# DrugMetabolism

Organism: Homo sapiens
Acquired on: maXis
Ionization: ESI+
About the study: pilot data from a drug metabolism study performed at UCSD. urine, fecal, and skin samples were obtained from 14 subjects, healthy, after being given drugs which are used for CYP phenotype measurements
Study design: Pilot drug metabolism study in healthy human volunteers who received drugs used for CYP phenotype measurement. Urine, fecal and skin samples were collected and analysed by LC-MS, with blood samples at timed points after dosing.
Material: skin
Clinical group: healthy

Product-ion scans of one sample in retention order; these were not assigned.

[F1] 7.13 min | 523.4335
m/z 181.124:2%  203.145:2%  211.199:2%  216.146:2%  225.075:2%  237.146:2%  240.232:3%  245.140:2%  265.172:2%  475.985:2%  508.519:3%  520.465:3%  521.449:2%  523.433:100%.

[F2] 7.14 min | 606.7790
m/z 87.040:48%  101.093:22%  108.083:100%  115.072:21%  117.088:86%  118.091:18%  137.104:47%  157.122:19%  166.127:43%  175.132:77%  204.151:23%  227.196:20%  233.174:58%  241.219:16%.

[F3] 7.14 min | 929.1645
m/z 157.120:43%  215.144:22%  293.208:25%  302.210:29%  389.250:31%  389.286:22%  563.370:24%  563.396:24%  621.415:23%  679.446:22%  737.502:32%  853.593:30%  926.703:24%  929.161:100%.

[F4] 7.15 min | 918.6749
m/z 117.088:88%  175.131:75%  186.123:77%  215.144:96%  244.165:66%  273.184:100%  302.207:72%  331.230:58%  505.337:64%  563.380:71%  621.417:85%  679.461:63%  737.503:81%  795.545:76%.

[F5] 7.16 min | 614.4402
m/z 99.076:40%  101.092:44%  108.082:60%  115.073:54%  117.088:100%  137.105:75%  157.118:34%  166.125:61%  175.130:43%  186.123:61%  233.174:74%  389.250:41%  447.296:41%  611.513:30%.

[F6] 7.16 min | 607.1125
m/z 99.077:13%  101.093:12%  108.083:58%  115.072:13%  117.087:100%  137.103:54%  166.125:23%  175.130:54%  195.146:20%  227.202:25%  228.206:13%  233.177:25%  234.179:14%  605.499:10%.

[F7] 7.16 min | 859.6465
m/z 117.089:3%  255.234:4%  256.239:2%  291.191:1%  411.366:1%  586.549:1%  810.324:1%  855.601:1%  855.662:2%  855.728:4%  856.691:2%  857.472:2%  857.673:3%  859.647:100%.

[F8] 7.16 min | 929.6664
m/z 117.089:12%  157.100:16%  175.130:14%  447.296:10%  505.340:12%  506.337:11%  563.382:20%  621.421:13%  622.415:10%  679.452:12%  853.571:9%  854.601:11%  911.607:11%  929.677:100%.

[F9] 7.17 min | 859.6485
m/z 205.123:1%  227.199:1%  228.205:1%  255.228:1%  256.231:2%  389.273:1%  433.287:1%  696.628:1%  855.702:5%  856.705:4%  857.560:2%  857.629:1%  857.674:2%  859.648:100%.

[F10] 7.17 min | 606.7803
m/z 87.039:17%  99.078:9%  101.089:17%  108.084:57%  115.071:17%  117.088:100%  137.105:27%  157.119:8%  166.131:13%  175.131:56%  227.201:30%  233.175:43%  291.215:14%  604.508:11%.

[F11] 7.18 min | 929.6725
m/z 99.076:20%  117.087:17%  175.132:22%  186.124:44%  244.163:24%  302.209:16%  389.246:12%  563.384:16%  622.403:15%  679.454:15%  737.501:25%  795.547:16%  927.692:13%  929.677:100%.

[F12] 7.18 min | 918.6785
m/z 117.089:63%  157.119:74%  175.134:90%  186.123:100%  215.144:62%  233.174:72%  244.165:96%  273.188:75%  302.207:82%  389.259:64%  447.296:73%  505.338:64%  621.413:77%  679.462:72%.

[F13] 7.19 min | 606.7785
m/z 87.040:20%  99.077:28%  101.093:17%  108.083:43%  115.072:25%  117.088:100%  137.106:50%  157.120:19%  166.130:16%  175.130:48%  195.148:16%  227.201:45%  233.175:52%  367.268:12%.

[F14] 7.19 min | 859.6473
m/z 176.133:2%  227.201:3%  255.232:2%  309.284:2%  339.176:2%  678.589:4%  696.607:4%  855.647:3%  855.706:8%  856.576:2%  856.710:3%  857.677:4%  858.073:3%  859.649:100%.

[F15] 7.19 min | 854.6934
m/z 99.073:16%  117.087:14%  175.129:16%  227.199:47%  255.233:100%  256.236:29%  285.211:14%  299.258:16%  536.230:15%  834.446:15%  851.581:26%  851.698:29%  852.684:23%  854.700:52%.

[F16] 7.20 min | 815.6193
m/z 213.159:1%  235.165:1%  255.229:6%  256.236:2%  257.238:2%  262.127:1%  301.065:2%  799.593:2%  811.662:8%  812.621:1%  812.674:4%  813.598:2%  813.633:2%  815.620:100%.

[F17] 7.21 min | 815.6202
m/z 99.079:1%  157.115:1%  221.135:1%  255.235:4%  256.235:1%  307.265:1%  351.211:1%  654.600:1%  807.941:1%  811.670:2%  812.670:1%  813.604:2%  813.658:1%  815.621:100%.

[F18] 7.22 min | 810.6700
m/z 117.087:5%  141.152:4%  180.137:4%  227.200:24%  254.288:5%  255.236:100%  256.235:32%  257.240:5%  414.380:4%  806.575:21%  807.046:9%  807.578:21%  808.618:10%  810.666:72%.

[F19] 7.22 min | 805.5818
m/z 227.201:22%  233.176:5%  255.231:61%  257.241:7%  581.443:5%  641.415:6%  801.573:10%  802.553:7%  802.637:6%  802.890:7%  803.204:7%  803.558:6%  804.077:6%  805.578:100%.

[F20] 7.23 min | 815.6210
m/z 109.100:1%  227.202:2%  255.230:3%  256.239:1%  298.277:1%  636.595:2%  654.597:2%  655.601:1%  811.635:2%  811.670:3%  812.587:1%  812.626:1%  812.670:1%  815.621:100%.

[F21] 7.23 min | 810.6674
m/z 113.128:5%  115.072:6%  117.087:5%  227.201:41%  233.174:13%  255.230:100%  256.232:12%  299.257:7%  806.580:30%  807.051:13%  807.586:27%  808.478:6%  808.836:5%  810.663:72%.

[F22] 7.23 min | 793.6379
m/z 89.055:9%  117.088:6%  118.095:5%  221.134:8%  227.200:54%  235.165:5%  255.232:100%  256.237:12%  286.728:6%  329.306:6%  466.821:7%  602.334:6%  789.630:6%  791.633:9%.

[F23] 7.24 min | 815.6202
m/z 227.202:2%  228.207:2%  255.235:2%  256.235:3%  636.593:3%  654.606:13%  655.602:4%  811.630:3%  811.670:6%  812.556:2%  812.617:2%  812.657:3%  813.567:2%  815.622:100%.

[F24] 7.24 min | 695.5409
m/z 85.098:4%  107.081:5%  147.052:5%  165.044:4%  265.137:4%  268.232:5%  343.215:4%  458.409:4%  633.548:4%  692.520:8%  693.530:5%  693.551:5%  693.620:7%  695.541:100%.

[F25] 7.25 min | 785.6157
m/z 91.050:9%  99.079:3%  115.075:10%  175.131:5%  176.148:3%  262.249:3%  269.249:7%  781.605:4%  781.661:5%  782.615:4%  783.529:5%  783.622:6%  783.799:3%  785.611:100%.

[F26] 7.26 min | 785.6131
m/z 91.056:2%  99.079:3%  137.102:3%  166.124:2%  175.133:5%  214.149:2%  215.141:2%  256.236:2%  265.178:2%  389.249:3%  781.643:4%  782.611:2%  783.530:3%  785.607:100%.

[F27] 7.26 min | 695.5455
m/z 177.108:7%  215.148:8%  279.271:9%  281.173:7%  283.258:17%  361.166:9%  364.208:8%  626.371:8%  693.431:8%  693.472:10%  693.523:11%  693.560:19%  693.622:17%  695.540:100%.

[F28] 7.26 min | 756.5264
m/z 98.068:9%  99.078:10%  115.070:14%  157.121:9%  312.223:9%  395.374:10%  411.362:10%  737.620:10%  753.584:41%  753.633:12%  754.047:14%  754.571:18%  754.667:11%  756.531:100%.

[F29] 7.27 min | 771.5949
m/z 87.038:1%  117.089:2%  173.153:2%  227.204:1%  255.230:2%  256.235:2%  300.065:1%  467.310:1%  767.647:3%  768.586:2%  768.642:2%  769.562:1%  769.665:5%  771.594:100%.

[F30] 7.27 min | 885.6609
m/z 99.079:3%  117.089:2%  175.130:3%  177.114:2%  281.245:10%  308.267:2%  430.263:2%  480.265:2%  679.462:3%  789.193:2%  881.705:2%  882.717:3%  883.437:2%  885.660:100%.

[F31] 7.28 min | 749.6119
m/z 115.071:6%  117.085:13%  133.084:5%  157.116:8%  173.151:7%  175.133:11%  185.135:5%  214.141:5%  227.201:33%  228.206:9%  255.233:100%  256.234:16%  746.520:6%  749.607:6%.

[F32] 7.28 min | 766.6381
m/z 117.088:12%  133.082:4%  227.200:34%  228.203:4%  233.179:6%  255.232:100%  256.234:21%  271.262:5%  291.216:6%  581.432:5%  763.540:4%  764.521:4%  764.634:6%  766.637:51%.

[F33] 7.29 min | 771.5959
m/z 99.079:1%  175.136:1%  195.151:1%  255.236:2%  256.234:1%  767.640:4%  768.428:1%  768.509:1%  768.582:1%  768.647:2%  769.566:1%  769.584:2%  769.667:5%  771.596:100%.

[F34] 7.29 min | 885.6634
m/z 117.088:6%  157.118:3%  185.151:2%  281.245:5%  282.254:4%  291.219:2%  429.075:3%  737.497:3%  881.647:3%  881.703:9%  882.704:5%  883.613:3%  883.675:4%  885.664:100%.

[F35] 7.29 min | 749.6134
m/z 117.086:5%  137.104:6%  157.119:6%  173.156:7%  175.098:4%  175.132:8%  213.226:5%  227.199:66%  228.203:8%  233.174:7%  255.234:100%  256.234:26%  257.239:10%  360.258:6%.

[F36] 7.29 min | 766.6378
m/z 117.091:10%  213.229:5%  227.202:38%  228.202:11%  255.231:100%  256.232:27%  271.225:6%  349.255:6%  351.220:5%  409.375:7%  509.375:9%  764.533:16%  764.864:8%  766.642:64%.

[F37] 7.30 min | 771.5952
m/z 117.089:1%  146.110:1%  175.130:1%  195.803:1%  227.201:1%  255.233:3%  256.235:1%  398.257:1%  767.638:2%  768.621:3%  768.672:1%  769.563:2%  769.670:8%  771.595:100%.

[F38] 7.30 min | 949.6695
m/z 117.086:26%  175.132:23%  215.148:26%  233.173:30%  244.163:27%  273.187:43%  302.209:25%  563.374:22%  737.500:22%  911.632:29%  945.641:59%  946.142:100%  946.640:50%  947.146:31%.

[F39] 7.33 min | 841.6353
m/z 81.025:1%  87.039:2%  199.013:1%  279.142:1%  281.253:3%  481.538:1%  564.387:1%  587.414:3%  769.616:1%  837.645:2%  837.690:3%  838.664:1%  839.658:3%  841.637:100%.

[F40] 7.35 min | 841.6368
m/z 115.075:2%  175.135:1%  177.098:1%  281.247:3%  355.182:1%  442.865:1%  571.471:1%  587.425:1%  837.654:1%  837.710:2%  838.560:1%  838.658:1%  839.610:2%  841.637:100%.

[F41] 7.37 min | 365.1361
m/z 95.080:2%  142.076:2%  149.022:4%  168.135:2%  195.084:2%  206.197:2%  217.120:3%  244.090:3%  259.109:2%  304.987:3%  322.298:2%  334.326:4%  363.239:4%  365.137:100%.

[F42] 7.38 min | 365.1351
m/z 141.089:2%  162.972:2%  172.028:2%  177.095:3%  203.070:3%  221.934:2%  243.097:3%  259.244:2%  284.299:2%  290.280:2%  293.289:2%  317.195:2%  363.211:2%  365.135:100%.

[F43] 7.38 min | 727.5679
m/z 95.083:2%  133.088:2%  223.105:2%  327.113:2%  371.225:2%  383.173:2%  553.325:2%  561.455:2%  724.687:2%  724.739:2%  724.867:2%  725.473:2%  725.573:4%  727.569:100%.

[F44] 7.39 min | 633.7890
m/z 99.075:32%  108.084:100%  115.073:23%  117.087:58%  137.104:29%  157.120:25%  166.128:88%  175.131:54%  215.150:37%  233.179:32%  244.168:25%  389.250:49%  447.289:28%  631.446:50%.

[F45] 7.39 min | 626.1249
m/z 99.075:4%  108.083:10%  115.073:3%  117.088:14%  137.105:4%  175.130:10%  233.175:6%  245.938:7%  289.945:3%  351.966:5%  541.006:10%  622.028:13%  623.031:100%  624.031:21%.

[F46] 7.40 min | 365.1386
m/z 79.050:2%  98.983:2%  105.030:2%  121.029:2%  149.026:3%  184.983:2%  185.139:3%  186.036:2%  241.215:2%  251.110:2%  284.299:2%  324.332:3%  328.232:3%  365.138:100%.

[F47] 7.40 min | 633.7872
m/z 99.076:38%  108.082:100%  117.088:73%  137.104:62%  157.122:33%  166.126:55%  175.131:59%  195.149:43%  195.802:43%  215.148:45%  233.174:62%  244.168:32%  631.442:37%  631.940:47%.

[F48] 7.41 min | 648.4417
m/z 87.040:3%  108.082:7%  117.087:6%  157.123:3%  175.130:5%  233.181:6%  300.207:3%  337.106:41%  338.107:5%  409.768:3%  525.355:3%  621.415:4%  645.510:3%  648.442:100%.

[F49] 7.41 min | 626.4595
m/z 99.075:4%  108.082:12%  117.088:15%  137.104:6%  166.129:4%  175.132:13%  204.153:4%  233.174:7%  243.940:4%  478.996:4%  541.005:5%  622.020:6%  623.033:100%  624.032:27%.

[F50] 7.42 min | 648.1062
m/z 99.075:4%  108.085:3%  117.090:5%  175.131:7%  186.122:4%  232.109:6%  247.829:3%  290.155:3%  325.219:4%  337.105:40%  338.118:4%  438.793:3%  447.287:5%  648.107:100%.

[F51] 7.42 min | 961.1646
m/z 117.087:1%  244.165:1%  505.322:1%  679.466:2%  737.502:1%  795.532:3%  851.562:1%  911.632:2%  958.158:2%  958.198:2%  958.684:5%  959.184:3%  959.663:4%  961.163:100%.

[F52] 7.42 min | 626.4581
m/z 87.040:5%  99.075:5%  108.083:11%  115.074:8%  117.088:18%  137.104:13%  166.127:6%  175.134:8%  233.173:6%  478.987:5%  541.009:5%  622.028:10%  623.029:100%  624.033:22%.

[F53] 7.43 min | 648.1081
m/z 87.040:2%  117.088:2%  175.134:2%  247.831:3%  267.168:2%  337.106:40%  338.108:5%  387.240:3%  389.249:2%  621.424:3%  640.788:2%  645.455:2%  646.463:5%  648.108:100%.

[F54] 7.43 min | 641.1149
m/z 81.028:27%  233.173:27%  244.165:38%  247.828:84%  267.179:53%  389.253:37%  409.265:32%  438.286:47%  438.793:33%  447.294:34%  467.308:100%  505.328:57%  638.442:49%  639.517:73%.

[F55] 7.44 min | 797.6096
m/z 175.134:1%  184.068:1%  261.116:1%  391.712:1%  428.310:1%  485.284:2%  496.330:3%  543.384:2%  715.397:1%  793.644:2%  794.546:1%  794.660:1%  795.393:2%  797.608:100%.

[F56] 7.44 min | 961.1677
m/z 192.073:1%  447.294:2%  563.373:1%  563.417:1%  679.463:1%  737.508:2%  956.719:1%  957.698:1%  958.179:5%  958.685:4%  958.820:1%  959.214:1%  959.613:1%  961.165:100%.

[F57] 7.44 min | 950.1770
m/z 117.087:100%  175.135:69%  206.138:53%  215.142:64%  233.176:60%  244.163:58%  331.224:63%  447.294:58%  563.379:65%  621.421:86%  679.455:82%  737.505:68%  795.541:59%  853.584:63%.

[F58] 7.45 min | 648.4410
m/z 108.083:2%  115.072:3%  117.088:3%  137.106:2%  186.123:3%  213.120:3%  248.168:2%  267.184:3%  337.107:56%  338.108:6%  389.255:3%  621.416:2%  645.450:2%  648.441:100%.

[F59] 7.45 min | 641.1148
m/z 117.087:30%  186.123:45%  247.829:55%  267.178:40%  273.189:31%  380.250:45%  409.270:31%  438.282:41%  438.790:34%  447.293:43%  467.309:52%  467.808:37%  496.827:31%  639.520:100%.

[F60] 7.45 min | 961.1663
m/z 158.982:1%  159.128:1%  216.163:1%  493.841:1%  619.401:1%  679.452:1%  737.506:1%  945.094:1%  956.752:1%  957.709:1%  958.173:1%  958.684:5%  959.186:2%  961.164:100%.

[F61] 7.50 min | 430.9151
m/z 90.972:20%  158.097:4%  158.964:31%  226.952:100%  227.954:10%  238.901:5%  294.936:6%  301.151:5%  311.294:47%  312.248:5%  312.293:13%  334.075:5%  362.927:9%  429.085:5%.

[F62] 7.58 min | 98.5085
m/z 77.995:20%  86.001:7%  86.883:8%  87.000:100%  88.000:11%  88.948:5%  90.944:6%  95.925:4%  96.006:57%  97.006:17%.

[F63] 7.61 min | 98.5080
m/z 74.934:5%  77.995:19%  87.000:100%  88.000:18%  90.945:11%  96.006:63%  97.004:8%.
